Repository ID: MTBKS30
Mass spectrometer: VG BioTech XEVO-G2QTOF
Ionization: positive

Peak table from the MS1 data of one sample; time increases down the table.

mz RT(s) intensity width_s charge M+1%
621.250 286 4.6e2 2 - -
738.351 286 4.3e2 1 - -
602.244 286 4.1e2 1 - -
706.224 287 4.6e2 2 - -
664.228 287 8.7e2 1 - -
664.202 287 9.8e2 2 - -
1296.389 287 7.5e2 0 1 70
635.232 287 7.3e2 2 - -
777.253 288 1.0e3 3 - -
834.293 288 7.6e2 1 - -
779.257 288 4.8e2 2 - -
665.214 288 4.3e2 4 - -
209.151 288 4.2e2 1 - -
762.260 288 9.4e2 3 1 39
664.245 288 1.1e3 2 1 18
635.241 288 4.4e2 1 - -
620.262 288 5.2e2 2 - -
778.263 288 4.7e2 1 - -
620.252 288 5.0e2 1 - -
652.220 288 4.0e2 1 - -
510.181 289 4.0e2 1 - -
235.170 289 4.5e2 1 - -
130.966 289 4.0e2 5 - -
1339.433 289 9.1e2 2 1 39
191.147 289 4.7e2 1 - -
836.284 289 4.4e2 1 - -
449.233 289 3.9e2 3 - -
631.203 289 4.9e2 2 - -
728.186 289 4.3e2 1 - -
651.233 290 4.9e2 0 - -
664.218 290 4.4e2 2 - -
693.229 290 1.2e3 1 - -
519.205 290 6.3e2 1 - -
207.160 290 3.8e2 2 - -
673.226 290 5.8e2 2 1 57
241.205 290 4.3e2 2 - -
1380.444 290 4.0e2 1 - -
678.245 290 3.7e2 1 - -
707.295 290 9.8e2 2 - -
373.579 290 4.3e2 1 - -
787.307 290 4.8e2 1 - -
562.411 291 1.0e3 3 1 50
467.246 291 5.5e2 1 - -
457.197 291 3.7e2 1 - -
449.109 291 4.2e2 1 - -
810.337 291 3.8e2 1 - -
632.226 291 3.7e2 1 - -
835.294 291 7.3e2 1 - -
566.201 291 4.1e2 1 - -
495.160 291 6.0e2 1 - -
835.270 291 4.8e2 1 1 32
1296.400 292 7.6e2 1 - -
649.149 292 4.7e2 1 - -
1230.422 292 4.7e2 1 - -
787.300 292 3.8e2 1 - -
761.258 292 5.1e2 1 - -
787.319 292 4.6e2 1 - -
122.027 292 4.3e2 3 - -
808.322 292 3.9e2 2 - -
634.232 292 3.8e2 2 - -
1263.424 292 4.7e2 2 2 87
527.186 292 9.6e2 1 - -
495.167 292 5.2e2 1 - -
662.237 292 6.1e2 1 - -
501.212 292 3.9e2 1 - -
561.164 292 3.8e2 1 - -
1058.431 292 6.3e2 2 - -
1285.880 292 5.4e2 1 - -
528.194 292 4.8e2 2 - -
779.280 293 6.9e2 1 - -
1285.416 293 6.5e2 1 2 89
650.145 293 4.3e2 1 - -
1208.365 293 8.6e2 1 1 58
1059.437 293 5.5e2 1 - -
649.154 293 8.1e2 2 - -
1186.534 293 6.4e2 1 - -
1208.351 293 5.2e2 1 1 64
1285.394 293 7.6e2 2 1 71
1115.452 293 5.4e2 1 - -
1284.911 293 5.0e2 2 - -
1275.386 293 5.0e2 1 - -
1208.392 293 4.2e2 2 - -
632.207 293 9.3e2 0 - -
457.202 293 6.2e2 1 - -
1337.447 293 4.8e2 1 - -
1186.568 293 7.4e2 1 - -
1276.375 293 3.9e2 2 - -
207.065 294 1.1e3 3 - -
779.257 294 1.0e3 3 - -
652.211 294 8.8e2 2 - -
483.212 294 6.2e2 3 1 25
1114.451 294 9.0e2 1 - -
359.281 294 7.8e2 3 - -
501.212 294 5.2e2 1 - -
1186.544 294 8.0e2 1 - -
655.181 294 6.9e2 1 - -
691.244 294 4.7e2 0 - -
609.166 294 6.5e2 3 1 46
631.211 294 8.8e2 1 - -
579.167 294 4.1e2 1 - -
1106.435 294 6.9e2 1 - -
323.260 294 5.5e2 2 - -
511.200 294 4.3e2 2 - -
549.134 294 4.2e2 3 - -
1296.399 294 3.9e2 1 - -
648.277 294 3.8e2 1 - -
636.326 294 3.8e2 1 - -
579.157 294 5.6e2 1 - -
662.252 294 4.4e2 1 - -
655.169 295 1.2e3 3 - -
483.203 295 6.7e2 3 - -
779.273 295 6.3e2 1 - -
265.180 295 4.4e2 2 - -
535.359 295 4.6e2 2 - -
1129.438 295 8.5e2 2 - -
651.202 295 7.5e2 1 - -
163.039 295 5.2e2 11 - -
656.175 295 5.0e2 1 - -
130.967 295 3.9e2 5 - -
632.207 295 3.7e2 1 - -
323.256 295 3.9e2 1 - -
1128.449 295 1.2e3 2 - -
636.318 295 4.4e2 2 - -
509.187 295 4.2e2 3 - -
501.220 295 4.2e2 1 - -
690.245 295 4.1e2 1 - -
549.124 295 4.2e2 1 - -
630.211 295 1.0e3 1 - -
403.184 295 5.9e2 1 1 24
441.203 295 5.3e2 1 - -
137.096 296 9.9e2 3 - -
619.241 296 8.2e2 2 - -
359.284 296 4.4e2 1 - -
321.244 296 3.8e2 1 - -
630.268 296 1.1e3 1 - -
519.186 296 1.0e3 3 1 24
1128.404 296 4.8e2 0 - -
403.176 296 5.1e2 1 - -
555.208 296 3.9e2 1 - -
555.188 296 4.4e2 1 1 36
527.180 296 3.9e2 1 - -
498.257 296 9.1e2 3 - -
111.020 296 7.0e2 7 - -
519.174 296 4.8e2 1 - -
127.039 296 3.8e2 2 - -
110.020 297 4.6e2 2 - -
662.248 297 4.9e2 1 1 45
621.247 297 6.6e2 1 1 41
157.122 297 5.4e2 1 - -
1128.436 297 4.4e2 1 1 51
467.246 297 3.9e2 1 - -
249.185 297 4.8e2 1 - -
678.263 297 6.1e2 2 - -
632.276 297 6.9e2 1 - -
249.188 298 8.3e2 1 - -
678.253 298 6.8e2 2 - -
211.170 298 6.3e2 3 - -
630.211 298 4.8e2 2 - -
439.190 298 6.9e2 1 - -
112.018 298 5.6e2 2 - -
459.218 298 4.4e2 1 - -
249.185 299 1.1e3 1 - -
609.161 299 6.0e2 1 - -
457.202 299 4.6e2 1 - -
662.243 299 5.4e2 1 - -
177.054 299 4.9e2 3 - -
632.279 299 4.1e2 1 - -
625.168 299 6.6e2 0 - -
690.217 299 4.3e2 1 - -
834.283 300 8.0e2 1 - -
690.234 300 4.4e2 1 - -
565.182 300 3.9e2 1 - -
249.184 300 8.8e2 1 - -
511.193 300 5.1e2 1 - -
649.204 300 4.9e2 1 - -
628.172 300 4.8e2 1 - -
529.204 300 1.0e3 0 - -
646.274 300 5.9e2 1 - -
763.136 300 4.0e2 1 - -
692.247 300 4.0e2 1 - -
473.293 301 3.9e2 1 - -
662.241 301 6.2e2 2 - -
153.127 301 3.9e2 1 - -
646.266 301 6.8e2 2 - -
666.181 301 5.4e2 1 - -
492.178 301 5.9e2 1 - -
511.185 302 9.5e2 2 1 14
1251.324 302 7.2e2 1 - -
1151.368 302 6.7e2 1 - -
449.110 302 3.8e2 1 - -
610.155 302 6.3e2 1 - -
209.153 302 5.8e2 4 - -
482.188 302 4.2e2 2 - -
175.146 302 5.8e2 1 - -
1251.301 302 6.1e2 2 - -
589.131 302 5.5e2 1 - -
1153.345 302 4.8e2 3 - -
587.257 302 4.8e2 2 - -
546.209 302 9.7e2 2 - -
201.163 302 8.4e2 3 - -
666.189 302 6.7e2 1 1 34
307.264 302 6.1e2 4 1 32
249.150 302 5.1e2 1 - -
159.117 302 3.8e2 2 - -
649.206 302 4.7e2 0 - -
463.181 302 3.8e2 1 - -
219.175 302 1.1e3 4 1 18
323.260 302 3.7e2 1 - -
471.275 302 1.0e3 3 1 28
175.150 302 4.6e2 2 - -
133.101 302 4.4e2 3 - -
1152.350 303 1.2e3 3 - -
359.279 303 7.7e2 3 - -
307.259 303 6.6e2 1 - -
492.176 303 4.7e2 1 - -
1250.330 303 1.0e3 1 - -
1170.359 303 1.2e3 1 - -
435.253 303 1.0e3 3 - -
589.138 303 7.7e2 2 - -
1171.385 303 5.0e2 1 - -
628.161 303 4.4e2 3 - -
255.210 303 4.1e2 3 - -
1252.320 303 4.0e2 2 - -
321.241 303 5.0e2 2 - -
323.256 303 3.9e2 1 - -
648.178 303 5.2e2 2 1 51
610.146 303 8.1e2 2 - -
587.245 303 4.5e2 1 1 45
339.255 303 3.9e2 1 - -
1251.302 303 7.6e2 1 - -
323.260 303 4.6e2 1 - -
649.277 304 4.5e2 1 - -
439.184 304 4.1e2 1 - -
610.170 304 4.1e2 2 1 36
1169.333 304 1.0e3 1 1 78
589.135 304 6.3e2 1 - -
632.262 304 6.6e2 1 - -
133.100 304 4.0e2 1 - -
511.195 304 6.3e2 2 - -
1251.317 304 5.6e2 1 - -
1249.337 304 8.4e2 1 - -
633.274 304 4.0e2 1 - -
666.177 304 3.7e2 3 1 54
249.149 304 1.1e3 3 - -
610.156 304 6.6e2 1 - -
225.151 304 4.0e2 1 - -
725.375 305 1.0e3 2 1 26
457.205 305 4.3e2 1 - -
633.295 305 3.9e2 1 - -
1250.280 305 3.8e2 1 - -
546.203 305 9.4e2 1 - -
164.038 305 6.4e2 2 - -
650.283 305 1.0e3 1 - -
1250.303 305 4.7e2 1 - -
1272.437 305 4.1e2 1 1 65
307.138 305 4.9e2 1 - -
450.240 305 3.8e2 1 - -
439.244 305 5.6e2 1 - -
589.145 305 4.6e2 1 - -
485.261 305 4.3e2 2 - -
306.636 305 6.8e2 3 - -
471.279 305 4.2e2 0 - -
485.246 305 4.2e2 2 - -
292.637 305 9.4e2 3 2 47
650.297 305 6.6e2 2 - -
1279.475 306 5.9e2 2 1 49
1279.520 306 4.9e2 2 - -
1280.492 306 4.2e2 1 - -
111.020 306 4.6e2 4 - -
482.193 306 4.5e2 1 - -
1151.339 306 4.0e2 0 - -
1260.401 307 5.2e2 1 - -
1140.387 307 3.8e2 2 1 66
614.208 307 4.4e2 3 - -
1239.360 307 4.7e2 2 1 44
1260.368 307 3.8e2 1 - -
590.158 307 4.5e2 1 - -
493.192 307 5.0e2 1 - -
610.247 307 5.0e2 2 - -
1238.351 308 5.5e2 2 - -
613.200 308 8.1e2 1 - -
1116.325 308 7.7e2 2 - -
191.146 308 6.8e2 1 - -
362.096 308 7.6e2 3 - -
550.210 308 5.6e2 3 - -
512.186 308 4.2e2 2 - -
463.175 308 9.2e2 1 1 29
1019.356 308 5.7e2 1 - -
643.181 308 4.0e2 1 - -
201.164 308 5.1e2 1 - -
613.189 308 4.8e2 1 1 36
528.196 308 4.1e2 2 - -
362.090 309 6.8e2 1 - -
623.149 309 4.8e2 2 - -
483.195 309 4.3e2 3 - -
370.166 309 3.9e2 2 - -
650.180 309 9.0e2 3 - -
663.110 309 7.5e2 2 - -
1019.373 309 4.7e2 1 - -
1117.328 309 4.3e2 1 1 31
463.176 309 8.9e2 3 - -
254.153 309 3.8e2 1 - -
493.177 309 8.5e2 3 - -
1019.341 309 3.7e2 1 - -
635.224 309 4.9e2 2 - -
625.153 310 5.0e2 1 1 29
623.138 310 4.3e2 2 - -
1116.308 310 4.0e2 2 1 51
635.233 310 3.9e2 1 - -
201.163 310 7.0e2 2 - -
591.144 310 5.2e2 3 - -
646.261 310 1.1e3 0 - -
315.145 310 6.4e2 1 - -
537.217 310 9.6e2 2 - -
537.212 310 6.8e2 3 - -
370.169 310 4.6e2 1 - -
648.245 310 4.1e2 1 - -
1256.379 310 8.3e2 1 - -
647.251 310 8.3e2 1 - -
618.261 310 4.8e2 1 - -
158.962 311 5.8e2 2 - -
649.169 311 6.0e2 2 - -
1115.336 311 5.4e2 1 - -
690.216 311 7.1e2 1 - -
708.234 311 6.8e2 1 1 48
239.129 311 4.9e2 1 - -
482.184 311 9.1e2 1 - -
650.190 311 6.3e2 1 - -
618.285 311 4.0e2 1 1 37
621.360 311 4.0e2 2 - -
235.170 311 4.5e2 2 - -
647.255 311 1.2e3 1 1 61
315.147 311 4.0e2 1 - -
663.112 311 4.2e2 1 - -
645.255 312 7.8e2 4 - -
1017.377 312 7.1e2 2 - -
1256.385 312 5.7e2 2 - -
1257.361 312 3.8e2 2 - -
111.020 312 4.6e2 2 - -
527.201 312 6.0e2 3 - -
725.378 312 4.5e2 2 - -
439.291 312 4.2e2 3 - -
708.247 312 4.7e2 2 - -
630.280 312 4.5e2 3 - -
439.282 313 6.5e2 3 1 37
663.131 313 4.0e2 3 - -
1018.358 314 1.0e3 3 - -
647.270 314 6.1e2 3 - -
625.161 314 4.0e2 3 - -
611.179 314 7.8e2 2 - -
690.234 314 6.8e2 2 - -
627.177 314 8.8e2 3 - -
1117.339 314 8.1e2 0 1 68
881.287 314 5.7e2 2 1 45
648.199 314 3.8e2 1 - -
598.204 314 5.1e2 1 - -
1017.377 315 6.1e2 1 1 28
484.199 315 5.2e2 1 - -
1117.329 315 8.4e2 2 - -
632.209 315 7.6e2 1 - -
1017.360 315 5.3e2 1 - -
1019.366 315 3.9e2 1 - -
723.354 315 3.9e2 1 - -
530.208 315 4.9e2 4 - -
492.172 315 4.1e2 1 - -
579.192 315 4.8e2 1 1 25
573.154 315 4.7e2 1 - -
530.217 315 6.3e2 3 - -
449.198 315 4.3e2 1 - -
632.193 316 6.3e2 1 1 22
598.209 316 5.6e2 2 - -
636.318 316 7.6e2 2 - -
1120.335 316 3.9e2 1 1 44
690.217 316 1.1e3 1 1 51
1218.339 316 7.7e2 1 1 47
475.176 316 6.2e2 2 - -
344.149 316 1.0e3 2 - -
612.173 316 4.3e2 2 - -
163.038 316 4.1e2 8 - -
579.200 316 4.1e2 1 - -
747.147 316 4.0e2 3 - -
1140.360 317 8.0e2 2 - -
1140.373 317 8.0e2 2 - -
1121.361 317 4.0e2 2 - -
632.183 317 6.0e2 2 1 46
1218.324 317 1.1e3 1 - -
1119.374 317 6.5e2 2 - -
1219.313 317 5.9e2 2 - -
484.206 317 1.1e3 3 - -
467.204 317 3.8e2 3 - -
495.191 317 6.5e2 2 - -
1039.406 317 5.6e2 1 - -
344.145 317 5.6e2 1 1 39
690.228 317 7.0e2 1 - -
573.140 318 8.9e2 2 - -
467.163 318 7.2e2 1 - -
449.198 318 6.3e2 1 - -
662.226 318 4.3e2 1 - -
467.172 318 1.1e3 4 - -
1217.310 318 1.1e3 1 - -
